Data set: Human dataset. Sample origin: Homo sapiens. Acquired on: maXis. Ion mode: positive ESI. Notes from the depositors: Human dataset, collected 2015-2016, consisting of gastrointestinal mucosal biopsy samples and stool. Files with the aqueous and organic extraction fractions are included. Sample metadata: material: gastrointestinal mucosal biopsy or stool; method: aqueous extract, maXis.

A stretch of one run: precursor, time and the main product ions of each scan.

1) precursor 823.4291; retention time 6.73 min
peak 103.0532 19 | peak 110.0684 50 | peak 115.0833 22 | peak 120.0770 56 | peak 124.0761 26 | peak 129.0976 100 | peak 130.0599 19 | peak 133.0815 61 | peak 136.0707 72 | peak 152.0511 23 | peak 157.1279 20 | peak 159.0874 41 | peak 160.0916 21 | peak 167.0794 26 | peak 171.1097 20 | peak 177.0470 19 | peak 177.1051 34 | peak 185.0864 19 | peak 185.1598 33 | peak 188.0956 23 | peak 200.1343 22 | peak 212.0977 20 | peak 213.0803 30 | peak 213.1520 20 | peak 216.1275 19 | peak 221.1313 18 | peak 226.1167 20 | peak 226.1461 20 | peak 235.1039 25 | peak 237.1200 21 | peak 258.1127 23 | peak 260.1273 27 | peak 270.1355 21 | peak 283.1375 25 | peak 286.1317 22 | peak 761.3779 18

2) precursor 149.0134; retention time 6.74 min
peak 93.0320 15 | peak 111.0335 8 | peak 121.0204 66 | peak 122.0227 18 | peak 149.0122 100

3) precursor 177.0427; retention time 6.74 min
peak 93.0265 5 | peak 121.0205 36 | peak 122.0233 8 | peak 149.0132 100 | peak 150.0169 12

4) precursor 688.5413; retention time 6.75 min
peak 103.0480 14 | peak 110.0638 100 | peak 120.0720 93 | peak 129.0934 75 | peak 136.0668 61 | peak 141.0927 14 | peak 149.0126 30 | peak 156.0656 22 | peak 159.0797 27 | peak 166.0498 26 | peak 169.0859 23 | peak 171.1005 14 | peak 177.0434 16 | peak 181.0922 18 | peak 185.0793 20 | peak 185.1517 21 | peak 186.0775 15 | peak 186.1120 21 | peak 192.0640 19 | peak 195.0701 15 | peak 201.1089 25 | peak 203.0681 14 | peak 209.0879 31 | peak 213.0720 23 | peak 226.1394 14 | peak 237.1177 47 | peak 238.1051 14 | peak 240.1157 19 | peak 251.1349 25 | peak 266.1398 18 | peak 284.1053 18 | peak 298.1190 16 | peak 322.1660 17 | peak 350.1949 17 | peak 447.2053 14 | peak 654.3113 16

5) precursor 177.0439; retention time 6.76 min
peak 93.0286 5 | peak 121.0211 30 | peak 122.0247 6 | peak 149.0145 100 | peak 150.0170 15

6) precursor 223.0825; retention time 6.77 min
peak 121.0214 11 | peak 149.0147 100 | peak 150.0177 13

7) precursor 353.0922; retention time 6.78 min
peak 93.9828 4 | peak 102.9874 10 | peak 111.9940 5 | peak 120.9976 12 | peak 130.0013 15 | peak 132.0928 4 | peak 139.0066 17 | peak 149.0130 31 | peak 167.9863 26 | peak 171.9992 4 | peak 176.9897 23 | peak 181.0043 4 | peak 185.9958 46 | peak 186.9994 4 | peak 189.0115 4 | peak 195.0001 100 | peak 196.0058 7 | peak 200.0127 6 | peak 204.0048 43 | peak 204.9658 4 | peak 207.0206 8 | peak 209.0148 11 | peak 214.0266 4 | peak 218.0177 4 | peak 222.9799 4 | peak 223.0321 19 | peak 225.0289 8 | peak 232.9975 8 | peak 240.9867 3 | peak 243.0447 3 | peak 251.0075 11 | peak 251.0607 4 | peak 269.0172 4 | peak 279.0327 3

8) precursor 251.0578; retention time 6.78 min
peak 93.9792 11 | peak 111.9934 11 | peak 115.9552 15 | peak 119.9836 11 | peak 120.0141 11 | peak 121.0047 11 | peak 139.0048 11 | peak 149.0139 100 | peak 150.0573 12 | peak 153.0057 15 | peak 153.9857 11 | peak 156.9799 13 | peak 159.0713 11 | peak 162.9960 30 | peak 165.9782 14 | peak 167.0200 11 | peak 167.9152 13 | peak 169.8240 12 | peak 173.9912 13 | peak 178.9699 15 | peak 180.9818 15 | peak 185.9987 23 | peak 190.9809 11 | peak 191.0935 11 | peak 194.9625 13 | peak 195.0013 22 | peak 196.9624 11 | peak 198.9599 11 | peak 204.0027 20 | peak 208.9428 20 | peak 213.9953 13 | peak 220.9451 11 | peak 221.1047 11 | peak 224.9889 11 | peak 226.9956 12 | peak 243.0151 12

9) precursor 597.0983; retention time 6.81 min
peak 102.0645 46 | peak 110.0643 13 | peak 124.0748 48 | peak 129.0930 13 | peak 131.0548 20 | peak 133.0802 100 | peak 137.0480 15 | peak 139.0252 11 | peak 144.0684 11 | peak 146.0861 44 | peak 149.0174 21 | peak 155.0954 23 | peak 156.0675 14 | peak 164.0971 11 | peak 177.1074 34 | peak 182.0474 19 | peak 194.0871 13 | peak 209.0901 11 | peak 221.1293 15 | peak 233.0003 25 | peak 251.0131 19 | peak 269.0212 15 | peak 270.1535 11 | peak 277.0831 12 | peak 281.0359 57 | peak 287.0254 12 | peak 293.0612 13 | peak 299.0471 94 | peak 299.1258 11 | peak 317.0545 20 | peak 375.0143 13 | peak 393.0347 15 | peak 396.9719 14 | peak 402.2191 12 | peak 430.2001 19 | peak 482.1561 11

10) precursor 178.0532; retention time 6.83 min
peak 66.8976 4 | peak 92.0255 5 | peak 93.0304 9 | peak 95.8962 4 | peak 96.8915 5 | peak 96.9619 5 | peak 105.0308 5 | peak 107.9496 4 | peak 111.0427 3 | peak 121.0259 30 | peak 122.0281 10 | peak 128.9441 4 | peak 128.9611 4 | peak 135.0891 4 | peak 149.0191 100 | peak 149.0516 7 | peak 150.0221 10 | peak 150.0556 3 | peak 151.0252 5 | peak 153.9521 3 | peak 165.9772 3 | peak 166.9800 5 | peak 167.0236 5 | peak 175.9644 4

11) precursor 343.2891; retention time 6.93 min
peak 52.9038 10 | peak 72.9386 12 | peak 74.0633 9 | peak 93.0684 8 | peak 95.0870 10 | peak 96.0859 10 | peak 109.1008 11 | peak 121.0124 8 | peak 122.0313 8 | peak 129.0981 9 | peak 138.0684 10 | peak 149.0165 10 | peak 155.0900 9 | peak 158.9532 8 | peak 178.8677 9 | peak 183.1720 7 | peak 189.0190 8 | peak 199.0923 11 | peak 200.8914 7 | peak 204.9291 8 | peak 207.9650 7 | peak 220.9463 7 | peak 224.1577 9 | peak 229.0530 8 | peak 233.1019 8 | peak 238.0412 10 | peak 240.2285 100 | peak 241.2330 30 | peak 242.8123 10 | peak 243.0385 10 | peak 244.8952 9 | peak 251.9126 7 | peak 257.9107 8 | peak 275.9749 7 | peak 276.8572 7 | peak 311.8242 7

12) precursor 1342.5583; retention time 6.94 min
peak 101.0660 31 | peak 102.0534 38 | peak 110.0686 57 | peak 120.0784 73 | peak 121.0824 26 | peak 129.0648 30 | peak 129.1002 100 | peak 136.0739 91 | peak 137.0775 25 | peak 140.0650 44 | peak 141.0968 23 | peak 143.1169 42 | peak 152.0541 26 | peak 157.1311 29 | peak 167.0788 23 | peak 169.0911 28 | peak 183.1443 33 | peak 185.0896 23 | peak 185.1231 27 | peak 189.1196 59 | peak 201.1216 24 | peak 204.0815 24 | peak 219.1097 28 | peak 225.1219 28 | peak 284.1181 92 | peak 286.1215 23 | peak 607.6314 35 | peak 613.8110 23 | peak 656.5828 31 | peak 684.6136 26 | peak 685.0966 33 | peak 712.8691 25 | peak 730.6191 30 | peak 731.1291 35 | peak 950.4947 29 | peak 1129.5869 24

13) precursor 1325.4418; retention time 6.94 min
peak 110.0706 38 | peak 120.0786 100 | peak 129.1006 87 | peak 132.1006 52 | peak 136.0737 86 | peak 137.0779 25 | peak 157.1291 26 | peak 189.1202 87 | peak 191.1148 39 | peak 200.0984 29 | peak 204.0811 25 | peak 217.1307 29 | peak 219.1072 39 | peak 226.1531 40 | peak 244.0872 30 | peak 266.1540 45 | peak 274.1057 35 | peak 284.1186 66 | peak 545.6119 30 | peak 583.2974 26 | peak 599.7828 25 | peak 631.8148 26 | peak 632.0571 28 | peak 649.5848 26 | peak 649.8305 36 | peak 656.3311 33 | peak 656.5812 48 | peak 656.8358 52 | peak 684.5958 28 | peak 684.8544 69 | peak 685.3564 31 | peak 713.1265 40 | peak 713.6281 28 | peak 731.1191 27 | peak 875.4233 26 | peak 1204.2567 25

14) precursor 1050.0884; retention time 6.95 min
peak 102.0518 14 | peak 114.0504 19 | peak 120.0766 59 | peak 129.0986 33 | peak 133.0554 26 | peak 136.0704 28 | peak 159.0710 13 | peak 183.1060 13 | peak 187.0644 21 | peak 197.1224 16 | peak 199.1014 17 | peak 215.0962 13 | peak 215.1308 16 | peak 216.0894 21 | peak 218.1411 14 | peak 226.0749 17 | peak 227.0611 13 | peak 227.0952 28 | peak 229.0752 45 | peak 229.1095 17 | peak 231.0912 16 | peak 235.1003 24 | peak 244.0849 100 | peak 246.1004 47 | peak 312.1438 17 | peak 319.1859 37 | peak 357.1285 52 | peak 357.1630 33 | peak 358.1268 19 | peak 374.1600 17 | peak 450.2214 16 | peak 470.2097 35 | peak 571.2529 20 | peak 581.2571 16 | peak 709.3078 17 | peak 808.3740 17

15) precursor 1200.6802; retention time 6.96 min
peak 101.0669 11 | peak 102.0521 15 | peak 120.0771 45 | peak 129.0987 21 | peak 133.0568 15 | peak 136.0720 20 | peak 159.0701 15 | peak 187.0668 10 | peak 187.1384 12 | peak 199.1003 13 | peak 201.1152 13 | peak 219.0717 13 | peak 226.0752 14 | peak 227.0585 13 | peak 227.0945 15 | peak 228.1271 15 | peak 229.0752 38 | peak 229.1118 10 | peak 235.1001 13 | peak 244.0839 100 | peak 245.0874 11 | peak 246.0993 30 | peak 319.1861 21 | peak 326.1259 10 | peak 343.1470 14 | peak 357.1283 61 | peak 357.1632 30 | peak 358.1310 17 | peak 374.1536 12 | peak 450.2245 12 | peak 470.2087 31 | peak 553.2419 10 | peak 571.2486 19 | peak 581.2595 10 | peak 682.2799 15 | peak 709.3145 12

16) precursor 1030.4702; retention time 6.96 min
peak 101.0643 26 | peak 102.0511 30 | peak 110.0675 29 | peak 120.0771 26 | peak 129.0983 100 | peak 130.0611 51 | peak 136.0699 35 | peak 159.0862 83 | peak 177.1064 23 | peak 183.1423 23 | peak 200.1338 23 | peak 204.0817 26 | peak 217.0719 53 | peak 244.0855 24 | peak 245.0873 62 | peak 256.1440 24 | peak 261.1194 26 | peak 344.1470 40 | peak 347.2174 49 | peak 358.1888 25 | peak 382.2307 22 | peak 457.2705 23 | peak 475.2676 43 | peak 476.2761 23 | peak 489.2185 25 | peak 538.7466 23 | peak 539.2579 25 | peak 560.2168 30 | peak 574.3423 29 | peak 584.7670 23 | peak 590.9020 25 | peak 603.2855 25 | peak 667.3037 40 | peak 668.3073 23 | peak 837.7663 27 | peak 978.5215 23

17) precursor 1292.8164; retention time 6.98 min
peak 102.0541 25 | peak 110.0688 21 | peak 120.0785 53 | peak 129.1000 34 | peak 136.0728 29 | peak 201.0836 23 | peak 214.1505 13 | peak 216.0927 16 | peak 217.1304 14 | peak 219.0755 15 | peak 226.0772 16 | peak 228.1297 16 | peak 229.0779 30 | peak 244.0877 100 | peak 245.0910 22 | peak 246.1033 45 | peak 247.1018 13 | peak 278.1089 12 | peak 284.1210 23 | peak 286.1353 13 | peak 319.1899 26 | peak 340.1446 13 | peak 343.1509 15 | peak 357.1334 72 | peak 357.1662 30 | peak 358.1327 24 | peak 442.2175 14 | peak 450.2294 15 | peak 458.1789 15 | peak 470.2147 64 | peak 471.2149 13 | peak 529.2164 12 | peak 553.2518 15 | peak 571.2605 22 | peak 581.2734 16 | peak 596.1833 13

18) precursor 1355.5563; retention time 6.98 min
peak 110.0692 38 | peak 119.0492 20 | peak 120.0778 100 | peak 121.0811 20 | peak 129.1012 37 | peak 136.0738 68 | peak 143.1169 27 | peak 152.0543 42 | peak 171.1083 22 | peak 185.1297 21 | peak 189.1203 47 | peak 191.1156 20 | peak 201.1207 34 | peak 204.0837 21 | peak 212.1341 20 | peak 226.1492 23 | peak 249.1508 31 | peak 284.1170 35 | peak 324.1302 20 | peak 483.2208 19 | peak 599.0367 20 | peak 624.8098 33 | peak 656.5893 39 | peak 656.8251 23 | peak 685.3571 19 | peak 713.6056 19 | peak 729.0659 20 | peak 730.8915 23 | peak 731.1283 34 | peak 731.3655 20 | peak 875.4433 22 | peak 913.1294 29 | peak 913.4696 23 | peak 947.7695 20 | peak 1307.7604 20 | peak 1340.2861 22

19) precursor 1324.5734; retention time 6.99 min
peak 104.0510 28 | peak 110.0691 36 | peak 120.0792 100 | peak 121.0814 26 | peak 129.0998 64 | peak 136.0741 72 | peak 141.0996 25 | peak 159.0900 20 | peak 171.1072 37 | peak 191.1150 28 | peak 200.1327 32 | peak 213.0864 24 | peak 219.1130 30 | peak 229.1523 41 | peak 231.0950 21 | peak 245.0749 29 | peak 249.1529 37 | peak 262.1667 26 | peak 284.1164 54 | peak 302.2081 33 | peak 383.2033 37 | peak 398.1982 21 | peak 411.1772 21 | peak 544.9467 21 | peak 606.2854 21 | peak 631.8157 22 | peak 632.0516 26 | peak 649.3322 28 | peak 656.5877 26 | peak 684.8474 24 | peak 730.6263 25 | peak 731.1346 22 | peak 744.3380 22 | peak 809.4149 21 | peak 815.9274 21 | peak 1025.5266 22

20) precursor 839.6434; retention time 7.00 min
peak 101.0691 20 | peak 102.0513 17 | peak 110.0683 80 | peak 120.0780 96 | peak 129.1003 100 | peak 136.0733 57 | peak 137.0756 19 | peak 143.1156 33 | peak 155.0788 33 | peak 159.0894 44 | peak 169.0942 28 | peak 171.1084 19 | peak 173.1232 18 | peak 185.0907 18 | peak 185.1609 25 | peak 186.1216 21 | peak 199.1034 24 | peak 200.1014 17 | peak 201.1177 25 | peak 207.1105 25 | peak 212.1003 20 | peak 213.0816 17 | peak 213.1575 17 | peak 217.0792 18 | peak 226.1160 27 | peak 226.1508 17 | peak 227.1016 23 | peak 237.1270 23 | peak 238.1246 19 | peak 258.1423 22 | peak 284.1189 27 | peak 316.1403 17 | peak 422.2339 17 | peak 655.3375 21 | peak 661.3348 18 | peak 832.3845 20

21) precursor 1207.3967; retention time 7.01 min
peak 104.0626 14 | peak 107.0456 14 | peak 110.0709 22 | peak 120.0804 35 | peak 129.1023 100 | peak 130.1054 15 | peak 136.0757 53 | peak 159.0946 18 | peak 181.0967 12 | peak 187.0742 13 | peak 187.1120 13 | peak 199.1078 15 | peak 201.1225 12 | peak 213.0884 13 | peak 219.1122 14 | peak 226.1196 14 | peak 226.1585 17 | peak 228.1343 13 | peak 235.1083 16 | peak 244.0918 13 | peak 274.1225 13 | peak 277.1536 13 | peak 284.1264 24 | peak 371.2077 15 | peak 427.1780 21 | peak 454.2430 17 | peak 460.2514 18 | peak 514.2157 15 | peak 615.3146 13 | peak 624.8138 14 | peak 656.3400 13 | peak 685.3691 17 | peak 844.4889 12 | peak 890.4958 14 | peak 893.9957 14 | peak 1063.5609 16

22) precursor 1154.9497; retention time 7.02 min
peak 110.0704 25 | peak 120.0813 75 | peak 129.1025 100 | peak 130.0630 30 | peak 155.0805 23 | peak 159.0908 58 | peak 169.0986 31 | peak 171.1481 21 | peak 186.1257 23 | peak 202.0835 21 | peak 202.1229 24 | peak 204.0875 23 | peak 213.0892 28 | peak 231.1146 28 | peak 242.1109 20 | peak 258.1156 22 | peak 274.1206 22 | peak 275.1727 23 | peak 284.1255 21 | peak 303.1691 22 | peak 384.2101 24 | peak 386.1970 27 | peak 400.2114 26 | peak 427.1837 43 | peak 454.2697 29 | peak 468.2112 23 | peak 514.2221 20 | peak 809.4295 24 | peak 815.4203 21 | peak 860.1194 23 | peak 890.5014 22 | peak 893.9931 27 | peak 894.5027 31 | peak 935.5131 22 | peak 982.5609 20 | peak 1019.7885 20

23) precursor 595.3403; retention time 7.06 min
peak 180.0992 100 | peak 181.1029 12 | peak 303.1655 32 | peak 304.1685 5 | peak 343.1586 4 | peak 344.1611 3 | peak 470.2574 4

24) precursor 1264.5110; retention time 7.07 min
peak 91.0520 16 | peak 110.0695 17 | peak 120.0787 81 | peak 129.0634 19 | peak 129.0999 100 | peak 130.0463 17 | peak 136.0737 48 | peak 138.0541 29 | peak 143.1179 19 | peak 155.1174 17 | peak 159.0730 18 | peak 169.0918 16 | peak 187.0544 21 | peak 189.1193 25 | peak 201.1216 19 | peak 204.0863 25 | peak 213.0822 20 | peak 226.1139 30 | peak 229.1132 16 | peak 258.1506 17 | peak 274.1136 34 | peak 284.1230 36 | peak 310.2120 24 | peak 383.2049 20 | peak 439.2524 19 | peak 496.1932 16 | peak 509.2659 16 | peak 603.5377 18 | peak 649.5888 17 | peak 655.8333 17 | peak 684.8560 20 | peak 732.7253 16 | peak 787.3245 16 | peak 894.4855 16 | peak 903.4637 18 | peak 1007.0417 17

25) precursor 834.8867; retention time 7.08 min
peak 102.0530 29 | peak 104.0507 16 | peak 110.0696 75 | peak 120.0793 97 | peak 129.1003 75 | peak 130.0638 29 | peak 132.0788 20 | peak 136.0739 66 | peak 141.0986 15 | peak 143.1158 19 | peak 155.0788 25 | peak 159.0877 100 | peak 167.0797 17 | peak 169.0953 16 | peak 169.1292 23 | peak 171.1083 30 | peak 173.1275 23 | peak 185.0893 15 | peak 185.1248 19 | peak 186.1210 29 | peak 197.1254 15 | peak 199.1056 20 | peak 201.1200 33 | peak 209.0970 15 | peak 213.0885 25 | peak 215.1343 16 | peak 217.0763 16 | peak 237.1281 19 | peak 242.1443 20 | peak 244.1302 16 | peak 251.1465 18 | peak 283.1330 17 | peak 284.1189 16 | peak 330.1263 28 | peak 544.2385 15 | peak 654.3416 17

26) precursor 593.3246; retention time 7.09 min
peak 124.0740 5 | peak 180.0997 100 | peak 181.1021 10 | peak 303.1660 48 | peak 304.1684 9 | peak 343.1609 8 | peak 344.1660 7 | peak 468.2422 7

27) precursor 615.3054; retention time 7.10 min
peak 100.9849 4 | peak 102.0652 6 | peak 120.0776 4 | peak 124.0771 5 | peak 129.1028 5 | peak 133.0829 7 | peak 146.0551 12 | peak 146.0886 4 | peak 152.0568 4 | peak 155.0957 7 | peak 168.1110 4 | peak 177.1085 6 | peak 189.0701 4 | peak 190.0803 7 | peak 202.0805 71 | peak 203.0849 7 | peak 259.9644 4 | peak 263.1502 4 | peak 279.1415 4 | peak 281.1537 11 | peak 282.1633 4 | peak 313.1474 100 | peak 314.1519 13 | peak 315.1586 8 | peak 325.1477 53 | peak 326.1487 11 | peak 327.1629 9 | peak 331.1599 4 | peak 366.1426 4 | peak 367.1568 6 | peak 446.2314 4 | peak 490.2279 10 | peak 491.2287 4 | peak 515.1818 4 | peak 613.5753 4 | peak 615.3102 32

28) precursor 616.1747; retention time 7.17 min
peak 133.0871 2 | peak 166.0892 1 | peak 202.0838 2 | peak 315.1683 2 | peak 325.1503 2 | peak 498.1528 3 | peak 555.1651 4 | peak 556.1740 2 | peak 557.1624 48 | peak 557.2532 2 | peak 558.1660 13 | peak 559.1672 4 | peak 614.1822 6 | peak 616.1758 100

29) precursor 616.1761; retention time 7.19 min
peak 498.1485 3 | peak 499.1501 1 | peak 543.1469 2 | peak 544.1466 1 | peak 555.1668 3 | peak 556.1685 1 | peak 557.1630 39 | peak 558.1647 16 | peak 559.1696 3 | peak 614.1796 8 | peak 616.1760 100

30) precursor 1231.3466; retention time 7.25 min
peak 110.0686 14 | peak 120.0816 19 | peak 129.0615 9 | peak 129.1026 29 | peak 132.1001 8 | peak 136.0752 19 | peak 137.0858 9 | peak 152.0524 7 | peak 159.0904 17 | peak 183.1121 8 | peak 183.1473 8 | peak 185.1303 7 | peak 204.0856 10 | peak 213.0861 7 | peak 214.0603 7 | peak 219.1132 11 | peak 241.0780 7 | peak 263.1001 8 | peak 284.1210 13 | peak 284.1573 7 | peak 298.1453 11 | peak 316.1313 7 | peak 498.1481 13 | peak 569.1739 7 | peak 571.1786 18 | peak 614.2206 9 | peak 615.1689 100 | peak 616.1723 69 | peak 616.8114 8 | peak 617.1733 22 | peak 617.3253 8 | peak 656.3328 9 | peak 684.8535 8 | peak 781.4071 7 | peak 935.5123 8 | peak 1231.3452 47

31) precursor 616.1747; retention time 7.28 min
peak 498.1476 4 | peak 555.1643 3 | peak 557.1613 46 | peak 558.1637 14 | peak 559.1657 3 | peak 614.1779 6 | peak 616.1751 100

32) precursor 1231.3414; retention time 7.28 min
peak 110.0696 5 | peak 120.0806 6 | peak 136.0737 4 | peak 185.0969 4 | peak 204.0871 3 | peak 498.1471 6 | peak 560.1501 4 | peak 570.1833 4 | peak 571.1770 16 | peak 572.1777 8 | peak 597.1519 7 | peak 613.1692 7 | peak 614.1767 6 | peak 615.1651 100 | peak 616.1696 65 | peak 617.1747 20 | peak 684.8493 4 | peak 1229.3480 4 | peak 1231.3427 32

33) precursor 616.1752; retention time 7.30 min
peak 498.1475 3 | peak 555.1653 2 | peak 557.1622 46 | peak 558.1646 13 | peak 559.1660 3 | peak 614.1785 5 | peak 616.1760 100

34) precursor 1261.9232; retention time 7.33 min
peak 120.0805 37 | peak 129.1019 37 | peak 136.0756 34 | peak 183.1489 32 | peak 204.1338 62 | peak 211.1443 20 | peak 217.0649 21 | peak 244.0926 25 | peak 284.1976 26 | peak 286.1213 19 | peak 314.1180 70 | peak 315.1279 44 | peak 317.2166 23 | peak 326.1707 100 | peak 327.1741 23 | peak 388.2544 24 | peak 428.2117 24 | peak 429.1795 20 | peak 454.2282 49 | peak 455.2318 23 | peak 517.2979 20 | peak 525.2659 30 | peak 557.2397 20 | peak 616.1754 91 | peak 617.1805 35 | peak 631.3386 47 | peak 741.3235 45 | peak 742.3267 25 | peak 794.4034 74 | peak 795.4099 36 | peak 907.4887 54 | peak 908.4916 40 | peak 1020.5716 40 | peak 1021.5755 26 | peak 1091.6099 47 | peak 1092.6162 28

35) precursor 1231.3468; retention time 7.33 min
peak 498.1502 7 | peak 571.1766 25 | peak 572.1805 9 | peak 597.1578 4 | peak 613.1710 9 | peak 614.1759 6 | peak 615.1681 100 | peak 616.1717 55 | peak 617.1766 16 | peak 618.1781 3 | peak 1229.3499 5 | peak 1231.3491 37

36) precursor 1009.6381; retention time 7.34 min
peak 120.0804 100 | peak 129.1020 38 | peak 136.0758 63 | peak 143.1177 13 | peak 157.1333 18 | peak 173.0733 13 | peak 183.1489 37 | peak 185.1284 19 | peak 201.0697 13 | peak 204.1339 40 | peak 211.1438 22 | peak 217.0631 34 | peak 221.1274 15 | peak 242.1492 26 | peak 244.0923 46 | peak 249.1227 14 | peak 284.1967 26 | peak 313.1859 17 | peak 314.1168 33 | peak 315.1284 54 | peak 317.2147 13 | peak 326.1704 70 | peak 343.1957 14 | peak 355.2301 15 | peak 388.2548 13 | peak 428.2117 18 | peak 429.1798 16 | peak 454.2296 31 | peak 525.2657 29 | peak 591.2755 17 | peak 631.3394 33 | peak 704.3590 13 | peak 794.4037 70 | peak 795.4074 27 | peak 907.4868 43 | peak 908.4886 28

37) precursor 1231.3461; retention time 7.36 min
peak 498.1462 7 | peak 560.1453 3 | peak 571.1777 25 | peak 572.1808 11 | peak 597.1531 6 | peak 613.1740 5 | peak 614.1763 4 | peak 615.1685 100 | peak 616.1714 52 | peak 617.1756 14 | peak 618.1783 4 | peak 1229.3470 6 | peak 1231.3469 27

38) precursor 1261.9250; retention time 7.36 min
peak 120.0805 38 | peak 129.1017 35 | peak 136.0753 40 | peak 183.1486 27 | peak 204.1337 79 | peak 211.1426 24 | peak 242.1487 26 | peak 244.0918 31 | peak 284.1951 25 | peak 314.1165 69 | peak 315.1262 46 | peak 317.2181 28 | peak 326.1704 100 | peak 327.1729 27 | peak 388.2533 21 | peak 407.1536 22 | peak 428.2119 24 | peak 429.1786 35 | peak 454.2284 69 | peak 517.2955 22 | peak 525.2659 40 | peak 542.2267 22 | peak 616.1757 80 | peak 617.1801 42 | peak 631.3369 58 | peak 632.3425 20 | peak 670.2816 23 | peak 741.3231 58 | peak 794.4034 93 | peak 795.4046 34 | peak 907.4883 70 | peak 908.4883 37 | peak 1020.5718 48 | peak 1021.5762 39 | peak 1091.6077 51 | peak 1092.6129 33

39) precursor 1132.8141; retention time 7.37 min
peak 120.0804 48 | peak 129.1022 34 | peak 136.0751 32 | peak 171.1131 13 | peak 183.1492 24 | peak 185.1292 14 | peak 204.1337 37 | peak 211.1426 21 | peak 216.0971 14 | peak 217.0630 12 | peak 242.1476 12 | peak 244.0919 23 | peak 286.1217 14 | peak 313.1884 12 | peak 314.1163 19 | peak 315.1283 27 | peak 317.2182 17 | peak 326.1698 47 | peak 428.2107 12 | peak 429.1805 12 | peak 454.2281 19 | peak 525.2672 15 | peak 557.2333 13 | peak 616.1755 100 | peak 617.1769 50 | peak 618.1754 14 | peak 631.3350 16 | peak 741.3241 12 | peak 794.4014 33 | peak 795.4003 19 | peak 907.4832 25 | peak 1020.5688 17 | peak 1021.5768 12 | peak 1091.6021 17 | peak 1092.6003 13 | peak 1093.6097 12

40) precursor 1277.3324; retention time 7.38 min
peak 120.0796 8 | peak 129.0997 7 | peak 136.0742 5 | peak 171.1123 4 | peak 183.1468 5 | peak 204.1327 9 | peak 242.1448 4 | peak 244.0906 4 | peak 314.1082 7 | peak 315.1238 6 | peak 317.2119 4 | peak 326.1640 10 | peak 343.1921 4 | peak 388.2471 4 | peak 429.1736 4 | peak 454.2245 6 | peak 498.1441 4 | peak 571.1704 20 | peak 572.1766 8 | peak 613.1619 7 | peak 614.1668 4 | peak 615.1587 100 | peak 616.1648 59 | peak 617.1668 15 | peak 618.1713 4 | peak 631.3284 4 | peak 794.3905 5 | peak 795.3959 7 | peak 907.4711 6 | peak 1020.5579 6 | peak 1091.5883 4 | peak 1229.3319 6 | peak 1230.3362 4 | peak 1231.3304 35 | peak 1232.3347 33 | peak 1233.3340 12
